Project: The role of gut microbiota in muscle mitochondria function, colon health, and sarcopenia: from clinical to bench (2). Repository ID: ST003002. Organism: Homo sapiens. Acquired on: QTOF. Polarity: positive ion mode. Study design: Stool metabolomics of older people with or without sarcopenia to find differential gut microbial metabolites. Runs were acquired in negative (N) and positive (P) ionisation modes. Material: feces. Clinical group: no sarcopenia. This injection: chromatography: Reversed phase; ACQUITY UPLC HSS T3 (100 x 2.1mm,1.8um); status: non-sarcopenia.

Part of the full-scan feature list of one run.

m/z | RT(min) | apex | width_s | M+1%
157.974 | 6.14 | 3.6e2 | 18 | -
240.987 | 6.14 | 2.6e2 | 4 | -
365.193 | 6.15 | 5.2e2 | 48 | -
293.173 | 6.15 | 3.9e2 | 24 | -
346.258 | 6.15 | 2.9e2 | 11 | -
315.253 | 6.17 | 4.0e2 | 2 | -
333.263 | 6.18 | 8.6e2 | 4 | -
247.087 | 6.18 | 6.7e2 | 4 | -
297.242 | 6.18 | 6.7e2 | 7 | -
379.173 | 6.20 | 5.1e2 | 2 | -
94.041 | 6.20 | 4.2e2 | 121 | -
467.260 | 6.20 | 3.5e2 | 9 | -
145.123 | 6.21 | 4.3e2 | 6 | -
222.170 | 6.22 | 1.1e3 | 6 | -
306.086 | 6.22 | 4.1e2 | 3 | -
385.114 | 6.23 | 4.6e2 | 3 | -
287.134 | 6.23 | 3.3e2 | 3 | -
324.157 | 6.25 | 7.9e2 | 3 | -
178.123 | 6.25 | 4.4e2 | 3 | -
361.175 | 6.26 | 8.4e2 | 2 | -
182.050 | 6.26 | 3.1e2 | 2 | -
130.159 | 6.28 | 4.3e2 | 35 | -
107.070 | 6.29 | 4.4e2 | 6 | -
449.250 | 6.32 | 8.5e2 | 5 | -
529.889 | 6.33 | 3.3e2 | 19 | -
230.248 | 6.34 | 1.2e3 | 5 | -
107.967 | 6.34 | 3.6e2 | 5 | -
304.191 | 6.34 | 3.4e2 | 2 | -
277.182 | 6.36 | 6.7e2 | 3 | -
256.263 | 6.36 | 3.5e2 | 5 | -
298.144 | 6.38 | 1.2e3 | 4 | -
300.160 | 6.38 | 9.9e2 | 3 | -
281.174 | 6.38 | 3.7e2 | 3 | -
187.065 | 6.38 | 2.7e2 | 5 | -
157.974 | 6.39 | 3.1e2 | 18 | -
293.173 | 6.41 | 2.6e2 | 5 | -
262.180 | 6.41 | 7.1e2 | 3 | -
107.070 | 6.41 | 2.7e2 | 4 | -
406.352 | 6.42 | 1.3e3 | 3 | -
241.179 | 6.43 | 5.7e2 | 34 | -
407.240 | 6.44 | 3.5e2 | 3 | -
181.123 | 6.45 | 3.8e2 | 3 | -
367.208 | 6.45 | 3.7e2 | 23 | -
229.140 | 6.45 | 3.6e2 | 18 | -
290.269 | 6.46 | 6.1e2 | 5 | -
302.174 | 6.46 | 3.5e2 | 2 | -
267.196 | 6.46 | 3.4e2 | 13 | -
279.157 | 6.46 | 2.5e2 | 4 | -
360.237 | 6.48 | 3.2e2 | 11 | -
283.190 | 6.52 | 3.5e2 | 18 | -
302.215 | 6.53 | 1.2e3 | 4 | -
316.191 | 6.53 | 4.7e2 | 2 | -
209.154 | 6.53 | 2.9e2 | 3 | -
314.175 | 6.54 | 5.4e2 | 2 | -
409.256 | 6.54 | 4.3e2 | 8 | -
467.258 | 6.55 | 6.9e2 | 5 | -
249.146 | 6.55 | 3.1e2 | 3 | -
99.980 | 6.56 | 2.6e2 | 5 | -
453.280 | 6.57 | 7.9e2 | 13 | -
109.101 | 6.57 | 4.7e2 | 19 | -
446.311 | 6.58 | 1.2e3 | 4 | 26
233.154 | 6.58 | 1.1e3 | 3 | -
411.272 | 6.58 | 4.7e2 | 10 | -
263.164 | 6.59 | 8.3e2 | 8 | -
467.242 | 6.59 | 7.3e2 | 4 | -
333.242 | 6.59 | 6.3e2 | 4 | -
240.232 | 6.59 | 3.9e2 | 2 | -
95.086 | 6.61 | 7.2e2 | 13 | -
318.228 | 6.61 | 2.7e2 | 3 | -
313.237 | 6.61 | 9.0e2 | 11 | -
211.169 | 6.62 | 5.6e2 | 10 | -
326.172 | 6.63 | 1.0e3 | 3 | -
328.188 | 6.63 | 4.2e2 | 2 | -
193.159 | 6.64 | 6.3e2 | 9 | -
279.093 | 6.64 | 4.4e2 | 2 | -
266.151 | 6.64 | 3.5e2 | 7 | -
175.148 | 6.65 | 5.1e2 | 11 | -
328.248 | 6.65 | 8.2e2 | 67 | -
81.070 | 6.65 | 5.1e2 | 39 | -
187.065 | 6.66 | 3.1e2 | 4 | -
344.315 | 6.67 | 4.7e2 | 3 | -
339.042 | 6.68 | 3.0e2 | 2 | -
333.242 | 6.68 | 2.8e2 | 2 | -
158.153 | 6.69 | 7.9e2 | 3 | -
369.224 | 6.69 | 6.0e2 | 6 | -
195.137 | 6.70 | 6.1e2 | 3 | -
293.248 | 6.70 | 4.7e2 | 6 | -
261.102 | 6.70 | 2.6e2 | 4 | -
240.987 | 6.71 | 3.1e2 | 4 | -
281.173 | 6.72 | 2.7e2 | 8 | -
80.948 | 6.72 | 2.7e2 | 3 | -
223.169 | 6.74 | 5.6e2 | 47 | -
441.282 | 6.74 | 3.7e2 | 7 | -
321.169 | 6.75 | 3.8e2 | 2 | -
157.974 | 6.75 | 3.6e2 | 6 | -
277.177 | 6.75 | 3.0e2 | 3 | -
186.119 | 6.75 | 2.8e2 | 4 | -
306.242 | 6.77 | 7.5e2 | 3 | -
107.070 | 6.78 | 4.0e2 | 28 | -
283.190 | 6.79 | 3.3e2 | 14 | -
